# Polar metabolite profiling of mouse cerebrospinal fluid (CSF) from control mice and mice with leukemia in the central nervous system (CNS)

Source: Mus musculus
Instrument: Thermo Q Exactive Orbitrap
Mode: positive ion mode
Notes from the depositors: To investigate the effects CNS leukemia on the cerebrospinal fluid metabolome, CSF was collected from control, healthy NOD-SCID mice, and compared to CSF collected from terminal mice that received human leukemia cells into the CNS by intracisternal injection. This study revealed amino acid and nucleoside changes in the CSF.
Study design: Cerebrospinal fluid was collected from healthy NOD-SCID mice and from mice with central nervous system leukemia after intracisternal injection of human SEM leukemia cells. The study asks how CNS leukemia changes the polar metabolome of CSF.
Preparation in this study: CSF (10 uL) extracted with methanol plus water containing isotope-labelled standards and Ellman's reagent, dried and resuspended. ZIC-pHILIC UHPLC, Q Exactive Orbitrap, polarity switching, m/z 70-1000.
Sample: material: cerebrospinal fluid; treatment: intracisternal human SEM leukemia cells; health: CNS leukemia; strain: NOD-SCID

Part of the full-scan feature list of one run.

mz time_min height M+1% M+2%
309.128 12.63 4.1e5 - -
289.139 12.63 2.3e5 - -
354.102 12.66 4.1e5 - -
217.154 12.66 3.6e5 - -
332.060 12.66 2.8e5 - -
379.043 12.66 2.5e5 - -
309.044 12.69 3.3e5 - -
284.060 12.72 2.1e5 - -
480.097 12.74 4.5e5 - -
458.222 12.74 2.5e5 - -
744.587 12.77 4.0e5 - -
266.113 12.77 3.4e5 - -
144.138 12.80 9.4e5 9 -
744.678 12.80 3.8e5 - -
247.175 12.80 3.0e5 - -
819.045 12.80 2.5e5 - -
144.157 12.80 2.5e5 - -
182.165 12.82 1.0e6 - -
210.196 12.82 5.7e5 - -
248.162 12.82 2.7e5 - -
745.042 12.82 2.4e5 - -
846.724 12.85 2.7e5 - -
361.037 12.90 2.8e5 - -
744.860 12.90 2.5e5 - -
122.077 12.90 2.4e5 - -
384.113 12.93 7.0e5 - -
339.055 12.93 6.7e5 - -
330.081 12.93 4.3e5 - -
744.769 12.93 3.6e5 - -
846.653 12.93 2.6e5 - -
318.081 12.96 6.9e5 - -
846.795 12.96 2.5e5 - -
277.055 12.96 2.4e5 - -
132.077 13.06 2.9e6 - -
147.076 13.06 1.0e6 - -
194.102 13.06 4.2e5 - -
284.133 13.06 4.0e5 - -
252.107 13.06 3.0e5 - -
204.032 13.06 2.8e5 - -
222.097 13.06 2.7e5 - -
224.112 13.06 2.6e5 - -
186.022 13.06 2.2e5 - -
247.092 13.06 2.2e5 - -
260.171 13.09 2.2e5 - -
116.107 13.12 7.3e5 - -
140.126 13.12 5.1e5 - -
408.113 13.12 2.9e5 - -
278.086 13.12 2.3e5 - -
279.154 13.12 2.1e5 - -
141.138 13.15 1.9e6 - -
744.951 13.15 2.4e5 - -
84.081 13.17 7.4e5 - -
189.087 13.23 1.1e6 - -
186.196 13.23 6.5e5 14 -
129.102 13.23 5.0e5 - -
270.148 13.23 4.6e5 - -
128.070 13.25 5.3e5 - -
90.094 13.25 2.1e5 - -
154.123 13.28 3.6e5 - -
161.092 13.31 2.0e5 - -
163.071 13.41 8.1e5 - -
132.077 13.44 1.5e6 - -
249.107 13.44 5.6e5 - -
366.065 13.44 3.2e5 - -
224.112 13.44 3.1e5 - -
243.097 13.44 2.5e5 - -
413.154 13.47 3.0e5 - -
339.055 13.47 2.5e5 - -
158.165 13.50 1.5e6 - -
83.060 13.52 2.7e6 - -
194.117 13.55 6.3e5 - -
428.274 13.55 5.7e5 - -
122.076 13.55 3.0e5 - -
431.383 13.55 2.8e5 - -
132.076 13.58 1.9e6 - -
245.113 13.58 1.4e6 12 -
202.180 13.58 5.3e5 - -
156.149 13.58 4.6e5 - -
309.128 13.58 3.4e5 - -
175.112 13.63 3.5e5 - -
407.092 13.63 2.9e5 - -
70.065 13.66 3.2e5 - -
158.092 13.68 4.8e5 - -
175.111 13.68 4.2e5 - -
203.102 13.71 2.4e6 - -
248.112 13.71 1.8e6 - -
178.134 13.71 1.7e6 - -
173.092 13.71 1.4e6 - -
143.081 13.71 1.2e6 - -
414.005 13.71 9.7e5 - -
132.077 13.71 9.3e5 - -
445.977 13.71 7.7e5 - -
187.107 13.71 7.2e5 - -
221.111 13.71 6.2e5 - -
128.953 13.71 6.2e5 - -
145.170 13.71 6.1e5 - -
229.154 13.71 6.1e5 - -
199.107 13.71 5.8e5 - -
305.133 13.71 5.3e5 - -
209.092 13.71 5.2e5 - -
127.086 13.71 5.1e5 - -
231.097 13.71 5.0e5 - -
263.123 13.71 5.0e5 - -
130.097 13.71 4.5e5 - -
162.112 13.71 4.4e5 - -
251.102 13.71 4.3e5 - -
159.076 13.71 4.1e5 - -
211.107 13.71 4.0e5 - -
175.108 13.71 3.5e5 - -
122.077 13.71 3.5e5 - -
138.105 13.71 3.3e5 - -
255.097 13.71 3.0e5 - -
125.107 13.71 2.8e5 - -
275.123 13.71 2.7e5 - -
344.058 13.71 2.6e5 - -
222.097 13.71 2.5e5 - -
233.092 13.71 2.3e5 - -
194.092 13.71 2.3e5 - -
213.123 13.71 2.3e5 - -
161.071 13.71 2.0e5 - -
184.124 13.74 2.1e6 - -
176.116 13.74 8.9e5 - -
322.076 13.74 7.9e5 12 -
184.130 13.74 6.8e5 - -
116.070 13.74 4.3e5 - -
187.131 13.74 2.0e5 - -
367.133 13.76 4.3e5 - -
167.103 13.76 2.8e5 - -
185.120 13.76 2.5e5 - -
197.101 13.76 2.4e5 - -
185.134 13.79 2.5e5 - -
118.122 13.79 2.1e5 - -
74.094 13.87 2.2e5 - -
923.525 13.90 3.7e5 - -
285.199 13.90 2.4e5 - -
923.592 13.93 3.0e5 - -
865.804 13.93 2.3e5 - -
923.458 13.95 2.3e5 - -
132.077 13.98 1.5e6 - -
284.133 13.98 3.3e5 - -
224.112 13.98 2.2e5 - -
172.116 14.03 3.1e5 - -
239.138 14.06 1.1e6 - -
228.195 14.06 5.1e5 - -
189.134 14.06 3.6e5 - -
284.196 14.09 1.4e6 - -
96.081 14.17 5.9e5 - -
194.084 14.20 7.1e5 - -
124.087 14.25 3.6e5 - -
205.082 14.44 6.5e5 - -
339.263 14.47 3.6e5 - -
132.077 14.57 2.0e6 - -
249.108 14.57 8.6e5 - -
203.102 14.57 8.4e5 - -
231.097 14.57 4.5e5 - -
194.102 14.57 4.3e5 - -
222.097 14.57 2.8e5 - -
221.113 14.57 2.0e5 - -
178.118 14.60 4.5e5 - -
119.081 14.79 6.2e5 - -
122.077 14.82 2.1e5 - -
75.100 15.03 1.4e6 - -
207.097 15.25 1.0e6 9 -
189.087 15.25 3.8e5 - -
257.932 15.33 2.8e5 - -
436.341 15.36 5.2e5 - -
157.133 15.39 1.4e6 - -
185.165 15.39 2.4e5 - -
132.077 15.49 3.4e5 - -
74.098 15.55 4.4e5 - -
206.113 15.58 2.0e6 - -
122.077 15.63 2.2e5 - -
100.112 15.66 7.5e5 - -
117.066 15.74 3.1e5 - -
141.138 15.76 1.5e6 - -
83.060 15.79 2.4e6 - -
236.124 15.87 9.0e5 - -
162.087 16.01 3.9e5 - -
147.076 16.04 9.4e5 - -
136.062 16.04 3.6e5 - -
391.283 16.06 1.5e6 - -
177.087 16.09 6.3e5 - -
142.122 16.12 2.3e5 - -
75.055 16.14 4.8e5 - -
122.077 16.25 2.6e5 - -
163.071 16.28 1.0e6 6 -
128.953 16.31 7.5e5 - -
141.138 16.44 1.5e6 - -
83.060 16.47 1.9e6 - -
112.087 16.47 4.1e5 - -
133.133 16.52 3.0e5 - -
241.154 16.52 2.6e5 - -
88.076 16.55 3.0e6 - -
172.133 16.55 1.2e6 - -
197.017 16.55 2.3e5 - -
128.953 16.68 1.5e6 - -
88.076 16.71 2.8e6 - -
83.060 16.74 1.8e6 - -
217.191 16.74 2.8e5 - -
143.039 16.79 7.0e5 - -
